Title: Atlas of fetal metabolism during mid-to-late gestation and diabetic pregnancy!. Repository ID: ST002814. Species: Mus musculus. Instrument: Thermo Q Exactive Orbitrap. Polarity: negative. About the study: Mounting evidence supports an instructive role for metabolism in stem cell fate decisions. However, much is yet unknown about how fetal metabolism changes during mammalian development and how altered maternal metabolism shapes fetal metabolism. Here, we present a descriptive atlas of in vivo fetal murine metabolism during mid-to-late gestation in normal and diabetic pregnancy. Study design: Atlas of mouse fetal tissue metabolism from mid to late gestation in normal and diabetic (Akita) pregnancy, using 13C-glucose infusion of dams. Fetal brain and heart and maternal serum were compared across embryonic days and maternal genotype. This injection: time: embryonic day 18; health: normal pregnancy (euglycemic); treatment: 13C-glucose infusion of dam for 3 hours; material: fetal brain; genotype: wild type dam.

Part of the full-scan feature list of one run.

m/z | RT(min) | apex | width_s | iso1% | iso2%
356.0993 | 0.54 | 9.0e3 | 61 | - | -
173.9558 | 0.83 | 9.9e3 | 41 | - | -
182.9297 | 0.99 | 4.2e4 | 64 | - | -
166.0242 | 0.99 | 1.3e4 | 27 | - | -
166.0820 | 0.99 | 1.1e4 | 24 | - | -
184.9255 | 0.99 | 9.4e3 | 24 | - | -
182.8962 | 1.11 | 4.5e4 | 20 | - | -
182.9442 | 1.11 | 1.4e4 | 61 | - | -
166.0600 | 1.17 | 2.6e4 | 37 | - | -
182.9469 | 1.33 | 2.9e4 | 26 | - | -
810.5259 | 1.39 | 2.0e5 | 15 | 44 | -
865.4976 | 1.39 | 1.8e5 | 21 | 59 | -
832.5089 | 1.39 | 1.4e5 | 15 | 65 | -
819.5148 | 1.39 | 6.4e4 | 12 | - | -
882.5240 | 1.44 | 2.0e5 | 15 | - | -
857.5143 | 1.44 | 1.5e5 | 12 | 50 | -
772.5248 | 1.44 | 1.3e5 | 18 | - | -
722.5093 | 1.44 | 1.0e5 | 27 | - | -
774.5402 | 1.44 | 1.0e5 | 27 | 39 | -
485.5650 | 1.44 | 9.3e4 | 27 | - | -
367.3563 | 1.44 | 8.5e4 | 24 | - | -
90.9510 | 1.44 | 5.8e4 | 18 | - | -
564.3409 | 1.44 | 5.3e4 | 12 | - | -
714.5045 | 1.44 | 5.1e4 | 27 | - | -
814.5192 | 1.48 | 2.1e5 | 27 | - | -
470.2545 | 1.48 | 1.9e5 | 21 | 35 | -
311.2939 | 1.48 | 1.7e5 | 14 | - | -
255.2452 | 1.48 | 1.6e5 | 15 | - | -
838.5188 | 1.48 | 1.2e5 | 27 | - | -
121.3207 | 1.48 | 1.2e5 | 21 | - | -
329.2469 | 1.48 | 1.2e5 | 18 | - | -
359.1435 | 1.48 | 1.2e5 | 14 | - | -
91.1752 | 1.48 | 1.1e5 | 21 | - | -
509.2854 | 1.48 | 9.9e4 | 24 | - | -
760.4862 | 1.48 | 8.0e4 | 27 | - | -
362.2353 | 1.48 | 7.8e4 | 21 | - | -
182.9544 | 1.48 | 7.8e4 | 99 | - | -
313.0772 | 1.48 | 6.9e4 | 21 | - | -
91.2868 | 1.48 | 5.7e4 | 18 | - | -
93.6184 | 1.48 | 5.2e4 | 30 | - | -
